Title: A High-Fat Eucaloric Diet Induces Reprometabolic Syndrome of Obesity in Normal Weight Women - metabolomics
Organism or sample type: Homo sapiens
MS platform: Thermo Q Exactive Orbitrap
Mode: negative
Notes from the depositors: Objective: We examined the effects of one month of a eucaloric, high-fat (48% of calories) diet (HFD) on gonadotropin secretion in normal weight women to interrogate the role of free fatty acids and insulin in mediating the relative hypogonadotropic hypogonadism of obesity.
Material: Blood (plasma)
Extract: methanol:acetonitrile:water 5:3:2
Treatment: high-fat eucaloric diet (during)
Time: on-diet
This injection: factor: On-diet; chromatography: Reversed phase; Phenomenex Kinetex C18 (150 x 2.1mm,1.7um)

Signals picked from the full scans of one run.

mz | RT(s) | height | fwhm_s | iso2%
128.958 | 227 | 2.0e5 | 3 | -
187.072 | 227 | 1.8e5 | 1 | -
145.923 | 227 | 1.6e5 | 4 | -
98.938 | 227 | 1.4e5 | 3 | -
387.115 | 227 | 1.3e5 | 1 | -
330.964 | 227 | 1.2e5 | 2 | -
316.948 | 227 | 1.1e5 | 2 | -
159.040 | 227 | 1.0e5 | 1 | -
154.996 | 227 | 1.0e5 | 2 | -
142.928 | 227 | 9.3e4 | 3 | -
341.109 | 227 | 7.9e4 | 3 | -
634.335 | 227 | 7.5e4 | 3 | -
102.931 | 227 | 7.4e4 | 3 | -
185.915 | 227 | 6.9e4 | 3 | -
105.018 | 227 | 6.7e4 | 5 | -
142.050 | 227 | 5.9e4 | 14 | -
202.046 | 227 | 4.8e4 | 1 | -
266.919 | 227 | 4.5e4 | 4 | -
113.925 | 227 | 4.2e4 | 3 | -
162.019 | 227 | 3.5e4 | 7 | -
71.012 | 228 | 1.5e5 | 18 | -
342.000 | 228 | 9.0e4 | 3 | -
117.054 | 228 | 6.7e4 | 6 | -
216.062 | 228 | 6.5e4 | 2 | -
130.050 | 228 | 5.3e4 | 3 | -
636.351 | 228 | 8.3e4 | 4 | -
461.965 | 228 | 6.7e4 | 2 | -
241.145 | 228 | 4.8e4 | 6 | -
167.996 | 228 | 4.1e4 | 2 | -
401.131 | 228 | 4.1e4 | 3 | -
564.331 | 229 | 2.5e5 | 4 | -
155.990 | 229 | 2.2e5 | 2 | -
172.997 | 229 | 1.2e5 | 5 | -
747.567 | 229 | 1.1e5 | 4 | -
480.310 | 229 | 9.5e4 | 4 | -
790.563 | 229 | 8.3e4 | 6 | -
203.082 | 229 | 7.4e4 | 3 | -
908.565 | 229 | 6.8e4 | 4 | -
227.922 | 229 | 5.8e4 | 1 | -
538.316 | 229 | 5.2e4 | 5 | -
478.295 | 229 | 4.9e4 | 5 | -
842.587 | 229 | 3.2e5 | 5 | -
156.990 | 229 | 2.9e5 | 3 | -
578.347 | 229 | 2.9e5 | 3 | -
347.003 | 229 | 2.6e5 | 3 | -
818.592 | 229 | 2.2e5 | 3 | -
348.001 | 229 | 1.9e5 | 4 | -
142.974 | 229 | 1.5e5 | 5 | -
517.245 | 229 | 1.2e5 | 2 | -
137.023 | 229 | 9.1e4 | 5 | -
348.998 | 229 | 8.8e4 | 4 | -
170.006 | 229 | 8.6e4 | 2 | -
871.692 | 229 | 7.5e4 | 2 | -
788.546 | 229 | 5.8e4 | 3 | -
650.366 | 229 | 5.7e4 | 3 | -
652.384 | 229 | 5.5e4 | 4 | -
648.351 | 229 | 5.5e4 | 2 | -
680.416 | 229 | 5.4e4 | 3 | -
115.002 | 229 | 5.4e4 | 9 | -
217.046 | 229 | 5.4e4 | 6 | -
666.400 | 229 | 5.1e4 | 6 | -
276.992 | 229 | 4.4e4 | 3 | -
660.262 | 229 | 4.2e4 | 4 | -
834.527 | 229 | 4.0e4 | 3 | -
638.369 | 229 | 3.9e4 | 4 | -
279.233 | 229 | 3.6e4 | 6 | -
153.030 | 229 | 3.0e4 | 3 | -
185.118 | 229 | 3.0e4 | 5 | -
193.926 | 229 | 2.7e4 | 2 | -
476.279 | 229 | 1.5e5 | 2 | -
761.583 | 229 | 1.4e5 | 3 | -
122.032 | 229 | 1.1e5 | 7 | -
209.004 | 229 | 9.0e4 | 2 | -
171.102 | 229 | 8.2e4 | 15 | -
786.530 | 229 | 7.8e4 | 3 | -
552.332 | 229 | 6.0e4 | 5 | -
131.070 | 229 | 5.9e4 | 9 | -
638.278 | 229 | 5.3e4 | 6 | -
223.020 | 229 | 5.1e4 | 2 | -
719.535 | 229 | 4.7e4 | 3 | -
733.551 | 229 | 4.6e4 | 4 | -
171.047 | 229 | 4.6e4 | 13 | -
664.383 | 229 | 4.6e4 | 3 | -
164.071 | 229 | 4.4e4 | 2 | -
838.561 | 229 | 4.2e4 | 2 | -
115.039 | 230 | 2.1e5 | 26 | -
187.097 | 230 | 2.0e5 | 6 | -
156.944 | 230 | 1.8e5 | 5 | -
129.054 | 230 | 1.8e5 | 28 | -
241.092 | 230 | 7.3e4 | 4 | -
114.948 | 230 | 6.6e4 | 4 | -
213.085 | 230 | 5.3e4 | 7 | -
187.119 | 230 | 5.1e4 | 3 | -
176.895 | 230 | 4.0e4 | 3 | -
199.170 | 230 | 3.3e4 | 3 | -
378.242 | 230 | 3.1e4 | 2 | -
506.326 | 230 | 3.1e4 | 3 | -
192.911 | 230 | 1.7e5 | 21 | -
165.018 | 230 | 1.2e5 | 6 | -
203.030 | 230 | 5.8e4 | 8 | -
138.970 | 230 | 4.2e4 | 4 | -
116.936 | 230 | 4.2e4 | 10 | -
227.101 | 230 | 4.1e4 | 2 | -
273.884 | 230 | 3.7e4 | 2 | -
114.055 | 230 | 5.9e4 | 6 | -
113.023 | 230 | 4.2e4 | 29 | -
119.932 | 230 | 3.7e4 | 4 | -
131.081 | 231 | 3.0e5 | 9 | -
143.070 | 231 | 8.5e4 | 28 | -
88.039 | 231 | 9.5e4 | 4 | -
239.078 | 231 | 3.8e5 | 16 | -
500.279 | 231 | 2.3e5 | 4 | -
344.006 | 231 | 1.9e5 | 6 | -
145.061 | 231 | 1.3e5 | 4 | -
262.181 | 231 | 8.7e4 | 2 | -
365.219 | 231 | 6.8e4 | 7 | -
325.913 | 231 | 5.8e4 | 9 | -
116.914 | 231 | 5.8e4 | 8 | -
116.940 | 231 | 5.6e4 | 8 | -
376.297 | 231 | 4.8e4 | 5 | -
325.185 | 231 | 4.0e4 | 2 | -
201.113 | 231 | 3.9e4 | 2 | -
284.268 | 231 | 3.9e4 | 3 | -
240.077 | 231 | 3.5e4 | 7 | -
144.066 | 231 | 3.0e4 | 2 | -
116.923 | 232 | 3.3e5 | 4 | -
215.009 | 232 | 8.7e4 | 16 | -
157.086 | 232 | 7.5e4 | 16 | -
640.293 | 232 | 7.5e4 | 6 | -
236.977 | 232 | 6.4e4 | 12 | -
171.019 | 232 | 5.1e4 | 14 | -
119.043 | 232 | 4.8e4 | 25 | -
288.948 | 232 | 4.5e4 | 8 | -
162.030 | 232 | 3.5e4 | 4 | -
156.056 | 232 | 9.4e4 | 9 | -
146.024 | 232 | 7.6e4 | 15 | -
176.082 | 232 | 5.9e4 | 10 | -
152.082 | 232 | 5.8e4 | 7 | -
149.082 | 232 | 4.7e4 | 8 | -
234.865 | 232 | 4.5e4 | 8 | -
123.066 | 232 | 4.4e4 | 8 | -
197.083 | 232 | 4.3e4 | 4 | -
237.089 | 232 | 4.2e4 | 7 | -
171.077 | 232 | 4.1e4 | 14 | -
117.923 | 232 | 4.1e4 | 9 | -
316.779 | 232 | 3.9e4 | 2 | -
200.057 | 232 | 3.9e4 | 24 | -
224.094 | 232 | 3.4e4 | 3 | -
305.198 | 232 | 3.4e4 | 3 | -
232.975 | 232 | 3.2e4 | 3 | -
221.958 | 232 | 3.5e5 | 15 | -
299.099 | 232 | 2.2e5 | 12 | -
232.869 | 232 | 1.3e5 | 11 | -
201.135 | 232 | 1.1e5 | 4 | -
219.851 | 232 | 9.6e4 | 13 | -
198.931 | 232 | 9.3e4 | 11 | -
116.071 | 232 | 7.8e4 | 6 | -
235.979 | 232 | 7.3e4 | 15 | -
238.969 | 232 | 7.0e4 | 12 | -
612.262 | 232 | 6.6e4 | 5 | -
147.055 | 232 | 5.1e4 | 24 | -
205.966 | 232 | 4.5e4 | 4 | -
112.936 | 232 | 4.2e4 | 7 | -
199.073 | 232 | 3.5e4 | 9 | -
135.038 | 232 | 3.3e4 | 9 | -
303.961 | 232 | 3.3e4 | 8 | -
83.021 | 232 | 3.0e4 | 2 | -
271.941 | 233 | 2.7e5 | 16 | -
103.002 | 233 | 1.5e5 | 5 | -
233.867 | 233 | 1.1e5 | 10 | -
158.035 | 233 | 4.7e4 | 3 | -
129.045 | 233 | 4.3e4 | 22 | -
131.045 | 233 | 4.1e4 | 4 | -
211.073 | 233 | 3.9e4 | 6 | -
170.046 | 233 | 3.8e4 | 3 | -
172.070 | 233 | 3.7e4 | 11 | -
134.059 | 233 | 2.8e4 | 3 | -
171.498 | 233 | 6.4e4 | 9 | -
145.061 | 233 | 6.3e4 | 3 | -
146.054 | 233 | 4.8e4 | 22 | -
174.863 | 233 | 5.4e4 | 12 | -
217.073 | 233 | 3.3e4 | 2 | -
452.279 | 233 | 2.9e4 | 2 | -
207.942 | 234 | 1.6e5 | 15 | -
173.994 | 234 | 9.5e4 | 14 | -
142.943 | 234 | 7.6e4 | 12 | -
242.080 | 234 | 7.0e4 | 6 | -
228.064 | 234 | 7.0e4 | 6 | -
104.034 | 234 | 6.5e4 | 8 | -
168.042 | 234 | 5.6e4 | 5 | -
242.176 | 234 | 3.7e4 | 6 | -
299.045 | 234 | 3.7e4 | 10 | -
149.071 | 234 | 3.1e4 | 7 | -
130.086 | 234 | 1.1e5 | 7 | -
211.919 | 234 | 9.3e4 | 23 | -
130.964 | 234 | 7.8e4 | 13 | -
149.054 | 234 | 4.7e4 | 25 | -
239.092 | 234 | 4.7e4 | 4 | -
126.066 | 234 | 4.7e4 | 28 | -
127.039 | 234 | 4.6e4 | 19 | -
126.055 | 234 | 4.6e4 | 15 | -
178.965 | 234 | 4.4e4 | 12 | -
134.896 | 234 | 4.2e4 | 4 | -
218.006 | 234 | 3.5e4 | 13 | -
243.100 | 234 | 3.3e4 | 3 | -
124.039 | 234 | 3.1e4 | 2 | -
131.035 | 234 | 3.5e5 | 22 | -
93.027 | 234 | 5.5e4 | 14 | -
117.019 | 234 | 5.3e4 | 6 | -
134.054 | 234 | 3.8e4 | 3 | -
159.030 | 234 | 3.8e4 | 7 | -
203.057 | 234 | 2.8e4 | 8 | -
176.949 | 235 | 1.8e5 | 14 | -
244.925 | 235 | 9.7e4 | 12 | -
162.967 | 235 | 5.6e4 | 2 | -
230.909 | 235 | 4.9e4 | 12 | -
300.912 | 235 | 4.8e4 | 4 | -
66.016 | 235 | 4.3e4 | 17 | -
339.928 | 235 | 4.1e4 | 9 | -
162.930 | 235 | 3.7e4 | 2 | -
160.070 | 235 | 3.3e4 | 4 | -
112.998 | 235 | 2.8e4 | 7 | -
232.925 | 235 | 2.4e5 | 12 | -
118.923 | 235 | 2.4e5 | 7 | -
72.992 | 235 | 2.2e5 | 9 | -
276.874 | 235 | 7.6e4 | 2 | -
292.946 | 235 | 7.1e4 | 9 | -
98.971 | 235 | 5.9e4 | 4 | -
276.949 | 235 | 4.2e4 | 5 | -
269.013 | 235 | 4.1e4 | 5 | -
118.943 | 235 | 3.0e4 | 5 | -
311.897 | 235 | 2.8e4 | 2 | -
136.990 | 235 | 7.5e4 | 28 | -
256.946 | 235 | 4.2e4 | 14 | -
177.967 | 236 | 3.6e5 | 15 | -
203.023 | 236 | 2.1e5 | 13 | -
116.924 | 236 | 2.0e5 | 2 | -
272.884 | 236 | 1.8e5 | 12 | -
274.879 | 236 | 8.4e4 | 3 | -
238.990 | 236 | 8.2e4 | 27 | -
289.897 | 236 | 7.9e4 | 20 | -
258.940 | 236 | 6.0e4 | 12 | -
193.926 | 236 | 4.7e4 | 14 | -
273.884 | 236 | 4.7e4 | 7 | -
161.010 | 236 | 4.7e4 | 8 | -
240.982 | 236 | 4.5e4 | 6 | -
161.936 | 236 | 3.3e4 | 7 | -
290.964 | 236 | 5.8e4 | 7 | -
240.945 | 236 | 5.3e4 | 7 | -
254.997 | 236 | 4.9e4 | 6 | -
115.006 | 236 | 4.4e4 | 18 | -
213.898 | 236 | 3.5e4 | 12 | -
131.016 | 236 | 2.8e4 | 10 | -
228.089 | 236 | 6.3e4 | 8 | -
99.007 | 236 | 4.2e4 | 10 | -
304.980 | 236 | 3.9e4 | 5 | -
233.924 | 236 | 3.8e4 | 10 | -
208.934 | 236 | 3.5e4 | 2 | -
215.093 | 236 | 3.4e4 | 3 | -
164.065 | 236 | 3.2e4 | 7 | -
164.947 | 236 | 2.9e4 | 2 | -
210.931 | 236 | 2.9e4 | 4 | -
162.967 | 237 | 7.9e4 | 3 | -
208.940 | 237 | 7.4e4 | 17 | -
210.900 | 237 | 3.9e4 | 22 | -
203.990 | 237 | 2.8e4 | 10 | -
234.920 | 237 | 1.8e5 | 9 | -
222.955 | 237 | 1.7e5 | 15 | -
189.007 | 237 | 1.6e5 | 14 | -
188.010 | 237 | 1.4e5 | 12 | -
174.933 | 237 | 1.3e5 | 12 | -
176.970 | 237 | 1.3e5 | 20 | -
171.138 | 237 | 6.6e4 | 14 | -
141.985 | 237 | 6.6e4 | 24 | -
157.011 | 237 | 4.8e4 | 4 | -
199.062 | 237 | 3.7e4 | 4 | -
164.956 | 237 | 3.5e4 | 2 | -
272.939 | 237 | 3.2e4 | 22 | -
147.920 | 237 | 3.1e4 | 14 | -
112.003 | 237 | 2.9e4 | 2 | -
229.084 | 237 | 2.8e4 | 11 | -
170.071 | 237 | 2.6e4 | 2 | -
158.978 | 238 | 3.0e5 | 11 | -
243.909 | 238 | 2.6e5 | 14 | -
160.938 | 238 | 2.5e5 | 18 | -
206.944 | 238 | 1.9e5 | 16 | -
161.913 | 238 | 1.8e5 | 14 | -
163.952 | 238 | 1.5e5 | 18 | -
132.029 | 238 | 8.1e4 | 17 | -
103.039 | 238 | 6.4e4 | 29 | -
122.974 | 238 | 5.3e4 | 30 | -
292.891 | 238 | 4.9e4 | 12 | -
192.928 | 238 | 4.4e4 | 13 | -
116.962 | 238 | 4.4e4 | 18 | -
146.994 | 238 | 4.3e4 | 9 | -
207.088 | 238 | 3.3e4 | 6 | -
108.038 | 238 | 3.2e4 | 8 | -
135.894 | 238 | 2.3e5 | 21 | -
224.974 | 238 | 1.3e5 | 28 | -
275.881 | 238 | 1.1e5 | 13 | -
130.956 | 238 | 3.6e4 | 17 | -
117.931 | 238 | 4.1e4 | 10 | -
213.935 | 238 | 3.9e4 | 13 | -
316.891 | 239 | 6.6e4 | 8 | -
203.067 | 239 | 4.4e4 | 18 | -
116.914 | 239 | 3.7e4 | 4 | -
199.883 | 239 | 3.3e4 | 5 | -
310.902 | 239 | 7.7e4 | 12 | -
312.899 | 239 | 4.2e4 | 8 | -
153.913 | 239 | 3.2e4 | 16 | -
240.933 | 239 | 2.0e5 | 29 | -
132.899 | 239 | 1.1e5 | 21 | -
162.934 | 239 | 1.0e5 | 15 | -
149.936 | 239 | 6.9e4 | 15 | -
116.948 | 239 | 6.6e4 | 14 | -
242.930 | 239 | 6.3e4 | 10 | -
199.919 | 239 | 5.8e4 | 17 | -
290.895 | 239 | 4.8e4 | 23 | -
238.913 | 239 | 4.7e4 | 12 | -
178.950 | 239 | 4.5e4 | 9 | -
116.940 | 239 | 4.0e4 | 4 | -
261.073 | 239 | 3.9e4 | 6 | -
188.949 | 239 | 3.7e4 | 5 | -
300.900 | 239 | 3.6e4 | 5 | -
191.947 | 239 | 3.3e4 | 4 | -
299.045 | 239 | 3.3e4 | 2 | -
217.020 | 239 | 2.9e4 | 5 | -
175.861 | 239 | 2.8e4 | 3 | -
206.961 | 239 | 2.8e4 | 5 | -
177.041 | 239 | 2.8e4 | 2 | -
190.949 | 239 | 2.4e4 | 1 | -
196.885 | 240 | 2.0e5 | 17 | -
98.955 | 240 | 8.4e4 | 17 | -
125.071 | 240 | 5.9e4 | 24 | -
146.922 | 240 | 5.5e4 | 17 | -
164.934 | 240 | 4.9e4 | 12 | -
241.933 | 240 | 4.3e4 | 14 | -
142.982 | 240 | 3.8e4 | 22 | -
260.902 | 240 | 3.4e4 | 14 | -
184.903 | 240 | 2.7e4 | 2 | -
314.916 | 240 | 2.3e4 | 1 | -
117.066 | 240 | 5.9e4 | 21 | -
116.937 | 240 | 3.4e4 | 3 | -
344.999 | 241 | 2.4e4 | 3 | -
137.891 | 242 | 7.9e4 | 21 | -
201.859 | 242 | 3.5e4 | 7 | -
234.820 | 242 | 2.6e4 | 4 | -
112.003 | 242 | 2.2e4 | 4 | -
202.029 | 242 | 4.7e4 | 8 | -
154.974 | 242 | 2.9e4 | 7 | -
276.821 | 242 | 2.8e4 | 5 | -
161.936 | 242 | 2.6e4 | 2 | -
293.837 | 242 | 2.5e4 | 3 | -
119.932 | 242 | 2.3e4 | 4 | -
122.032 | 243 | 2.2e4 | 5 | -
116.078 | 243 | 2.0e4 | 3 | -
217.854 | 243 | 3.6e5 | 11 | -
214.859 | 243 | 1.6e5 | 12 | -
200.858 | 243 | 1.5e5 | 12 | -
292.837 | 243 | 1.3e5 | 9 | -
316.779 | 243 | 1.1e5 | 8 | -
274.884 | 243 | 7.0e4 | 15 | -
182.961 | 243 | 4.5e4 | 13 | -
199.850 | 243 | 4.1e4 | 13 | -
212.901 | 243 | 3.9e4 | 10 | -
276.879 | 243 | 3.8e4 | 14 | -
176.894 | 243 | 3.8e4 | 17 | -
258.923 | 243 | 3.7e4 | 17 | -
204.928 | 243 | 3.3e4 | 7 | -
242.911 | 243 | 3.1e4 | 16 | -
372.809 | 243 | 2.9e4 | 6 | -
158.949 | 243 | 2.7e4 | 6 | -
116.924 | 244 | 1.6e5 | 2 | -
218.853 | 244 | 9.4e4 | 19 | -
196.977 | 244 | 3.6e4 | 7 | -
116.914 | 244 | 2.8e4 | 2 | -
134.054 | 244 | 2.6e4 | 3 | -
197.885 | 244 | 2.2e4 | 2 | -
226.073 | 244 | 2.3e4 | 2 | -
197.083 | 244 | 2.2e4 | 4 | -
96.975 | 245 | 5.0e4 | 18 | -
229.930 | 245 | 2.5e4 | 6 | -
150.889 | 245 | 2.8e4 | 18 | -
211.073 | 245 | 2.6e4 | 4 | -
172.070 | 245 | 2.3e4 | 3 | -
159.030 | 245 | 4.3e4 | 12 | -
78.958 | 246 | 1.4e5 | 18 | -
146.046 | 246 | 3.1e4 | 6 | -
164.065 | 246 | 3.3e4 | 11 | -
99.044 | 246 | 3.0e4 | 7 | -
138.909 | 246 | 2.9e4 | 6 | -
131.060 | 246 | 2.6e4 | 6 | -
179.093 | 246 | 2.8e4 | 5 | -
340.796 | 247 | 1.8e5 | 15 | -
285.990 | 247 | 1.4e5 | 10 | -
338.795 | 247 | 1.4e5 | 12 | -
116.924 | 247 | 1.3e5 | 9 | -
256.927 | 247 | 8.3e4 | 20 | -
270.943 | 247 | 7.5e4 | 24 | -
293.892 | 247 | 3.8e4 | 16 | -
